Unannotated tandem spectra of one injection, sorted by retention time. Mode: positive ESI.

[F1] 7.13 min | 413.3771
major, > 20 %: 159.1166,161.1322,173.1322,213.1635,395.3666,413.3791. minor, ≤ 20 %: 105.0700,109.1013,121.1011,123.1167,133.1010,135.1167,145.1010,147.1165,149.1321,175.1477,187.1479,201.1634,215.1791,227.1788,241.1949,255.2101.

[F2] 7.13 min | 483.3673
major, > 20 %: 125.0961,189.1119. minor, ≤ 20 %: 107.0858,109.1014,123.1168,135.0803,137.1320,143.1064,153.0907,171.1013,227.1274,239.2370.

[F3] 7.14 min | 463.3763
major, > 20 %: 107.0857,109.1015,111.1171,119.0856,121.1012,123.1169,133.1009,135.1165,145.1012,147.1167,149.1325,155.0702,159.1169,161.1326,163.1478,177.0909,189.1641,191.1064,341.3195,343.3350,427.3563,445.3694.

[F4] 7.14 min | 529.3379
major, > 20 %: 151.0751,223.0597,251.0545,269.0650. minor, ≤ 20 %: 153.0180,171.0286,195.0652,197.0801,227.0911,251.1266,279.1222,283.1533.

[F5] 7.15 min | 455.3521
major, > 20 %: 107.0857,109.1014,121.1012,123.1168,135.1166,137.1323,147.1167,149.1323,161.1322,187.1479,189.1634,191.1791,215.1427,217.1587,227.1791,237.1475,377.3196,395.3311,437.3403,455.3508. minor, ≤ 20 %: 125.0961,199.1481.

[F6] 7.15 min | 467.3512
major, > 20 %: 109.1014,121.1013,123.1169,151.1115,173.1322,175.1479,187.1479,189.1635,201.1634,215.1793,269.2258,407.3300,467.3493. minor, ≤ 20 %: 107.0857,119.0856,133.1010,145.1010,147.1166,159.1166,161.1321,199.1479,213.1630.

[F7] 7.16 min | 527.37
major, > 20 %: 109.1014,123.1169,151.1115,175.1479,187.1479,189.1635,201.1635,269.2257. minor, ≤ 20 %: 119.0856,121.1012,133.1011,145.1010,159.1168,161.1324,173.1324,199.1480,203.1787,215.1794,219.1739,389.3199,407.3309,449.3406.

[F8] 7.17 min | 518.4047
major, > 20 %: 125.0961,171.1013,189.1118,227.1273,245.1379,313.2731,483.3670. minor, ≤ 20 %: 107.0857,109.1014,123.1168,135.0803,153.0910,239.2367.

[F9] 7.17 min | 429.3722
major, > 20 %: 107.0858,109.1014,111.1169,121.1012,123.1169,133.1010,135.1167,145.1010,147.1166,149.1324,157.1010,159.1166,239.1791,253.1946,393.3510,411.3617,429.3739. minor, ≤ 20 %: 105.0701,161.1323,175.1115,271.2045,383.3675.

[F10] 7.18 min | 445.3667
major, > 20 %: 107.0857,109.1013,111.1170,121.1012,123.1168,133.1011,135.1167,145.1009,147.1166,149.1323,159.1166,173.0959,199.1478,251.1790,255.1737,269.1894,287.2001,381.3514,391.3350,409.3456,427.3563,445.3702.

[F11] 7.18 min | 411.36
major, > 20 %: 157.1010,159.1167,393.3513,411.3618. minor, ≤ 20 %: 107.0857,109.1014,121.1013,123.1169,133.1011,135.1168,145.1009,147.1167,149.1322,161.1322,171.1167,173.1325,175.1115,185.1320,199.1480,211.1478,213.1632,253.1946.

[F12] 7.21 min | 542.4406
major, > 20 %: 140.0704,158.0810,176.0915,524.4299. minor, ≤ 20 %: 112.0760,119.0492,123.0444,123.0806,128.0704,141.0547,339.2888,506.4203,542.4406.

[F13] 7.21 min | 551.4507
major, > 20 %: 133.0858,471.3647. minor, ≤ 20 %: 111.1171,117.0909,177.1122.

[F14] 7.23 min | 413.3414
major, > 20 %: 109.1014,121.1012,135.1167,149.1323,163.1479,177.1635,275.2728. minor, ≤ 20 %: 107.0857,111.1170,123.1169,133.1010,137.1324,147.1167,159.1166,161.1327,173.1321,191.1793,205.1947,213.1638,385.3459,395.3705,413.3368.

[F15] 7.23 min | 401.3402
major, > 20 %: 109.1012,135.1164,159.1164,177.1273,365.3195,383.3304,401.3409. minor, ≤ 20 %: 107.0859,111.1169,121.1014,133.1012,145.1007,147.1168,157.1010,161.1320,173.1322,185.1323,199.1468,211.1481,217.1587,257.1896,271.2052.

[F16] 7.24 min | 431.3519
major, > 20 %: 107.0858,109.1015,121.1013,135.1167,149.1323,163.1479,177.1638,275.2729,287.2000,395.3283,413.3351. minor, ≤ 20 %: 111.1169,123.1170,133.1012,145.1012,147.1167,199.1479,269.1895,273.1844,367.3363,377.3206,385.3466.

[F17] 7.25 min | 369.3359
major, > 20 %: 107.0858,109.1015,111.1171,121.1014,123.1170,133.1009,135.1164,137.1326,147.1166,149.1326. minor, ≤ 20 %: 113.0963,125.1325,141.1273,151.1111,151.1482,161.1322,163.1476,177.1642,189.1639,305.3201,315.3039,333.3142.

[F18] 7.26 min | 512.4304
major, > 20 %: 126.0913,138.0912,139.0751,156.1017,174.1124,175.1479,203.1790,204.1825,494.4196,512.4334. minor, ≤ 20 %: 109.1013,119.0857,133.1010,147.1166,176.1512,187.1478,188.1515,189.1637,201.1633,202.1669,311.2941,392.3388.

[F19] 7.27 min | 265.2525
major, > 20 %: 107.0857,109.1015,111.1171,121.1013,123.1167,135.1166,149.1324,163.1477,247.2419,265.2521. minor, ≤ 20 %: 111.0806,125.0962,137.1320,149.0232,151.1475,165.1637,177.0900,177.1632,191.1789.

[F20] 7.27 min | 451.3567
major, > 20 %: 107.0858,109.1014,121.1012,123.1169,133.1011,135.1167,137.1324,147.1166,175.1479,177.1635,187.1479,189.1636,201.1634,203.1792,215.1791,239.1791,241.1945,391.3353. minor, ≤ 20 %: 149.1324,161.1321,213.1635,451.3575.

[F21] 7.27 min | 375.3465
major, > 20 %: 133.0858,151.0963. minor, ≤ 20 %: 107.0707,111.1172.

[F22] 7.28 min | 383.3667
major, > 20 %: 109.1013,121.1012,123.1169,133.1011,135.1167,147.1166,149.1323,161.1322,175.1479,189.1635,203.1789,215.1792,243.2104,383.3670. minor, ≤ 20 %: 105.0701,107.0857,111.1170,119.0856,163.1478,229.1949,257.2255,273.2570.

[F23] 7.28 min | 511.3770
major, > 20 %: 107.0858,109.1014,119.0856,121.1012,133.1011,147.1166,161.1322,173.1322,175.1479,187.1478,189.1635,201.1634,203.1792,215.1790,391.3351. minor, ≤ 20 %: 105.0702,135.1166,159.1167,177.1636,199.1479,229.1946,451.3564.

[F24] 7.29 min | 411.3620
major, > 20 %: 109.1013,121.1012,147.1167,157.1008,159.1167,161.1324,173.1322,393.3516,411.3615. minor, ≤ 20 %: 107.0856,119.0856,123.1167,133.1011,135.1167,145.1010,149.1323,175.1480,187.1482,199.1481,201.1635,239.1788,253.1948.

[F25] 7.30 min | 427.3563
major, > 20 %: 107.0857,109.1013,121.1012,123.1168,133.1012,135.1167,145.1011,147.1166,149.1326,159.1167,205.1946,381.3505,409.3454,427.3568. minor, ≤ 20 %: 105.0701,111.1170,119.0857,137.1323,161.1324,163.1482,187.1475,199.1473.

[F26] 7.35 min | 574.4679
major, > 20 %: 136.0755,137.0595,142.0860,154.0860,172.0965,190.1071,538.4453,556.4562. minor, ≤ 20 %: 108.0809,109.0647,111.0807,124.0755,126.0916,133.0858,155.0699,208.1175,378.3732,384.3826,502.4228,520.4345.

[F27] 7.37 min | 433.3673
major, > 20 %: 107.0857,109.1015,111.1171,121.1010,123.1169,133.1011,135.1163,139.0753,145.1008,147.1167,149.1322,161.1321,163.1476,173.1321,187.1475,201.1636,239.1783,257.1889,369.3504,379.3346,397.3458,415.3565.

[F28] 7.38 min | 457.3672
major, > 20 %: 137.1323,243.2102,301.2156,411.3614,439.3564. minor, ≤ 20 %: 109.1014,121.1013,123.1169,135.1166,165.0908,175.1478,191.1790,193.1220,221.1532,245.2258,255.2096,289.2154,303.2311,315.2314,343.2624,393.3508,421.3453.

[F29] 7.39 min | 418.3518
major, > 20 %: 109.1014,127.1117,201.1481,257.2105,383.3149. minor, ≤ 20 %: 123.1170,145.1221,183.1742,201.1839,229.1786.

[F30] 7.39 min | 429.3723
major, > 20 %: 107.0859,109.1015,111.1171,119.0859,121.1010,123.1171,131.0858,133.1011,135.1167,145.1010,147.1167,149.1319,157.1009,159.1166,161.1331,175.1118,187.1479,239.1790,253.1944,393.3514,411.3631,429.3687.

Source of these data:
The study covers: Homo sapiens, Felis catus
Mass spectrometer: qExactive
Extract: 70% methanol swab extract
Method: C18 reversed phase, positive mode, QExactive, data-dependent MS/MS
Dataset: Fermentation Festival Samples GNPS
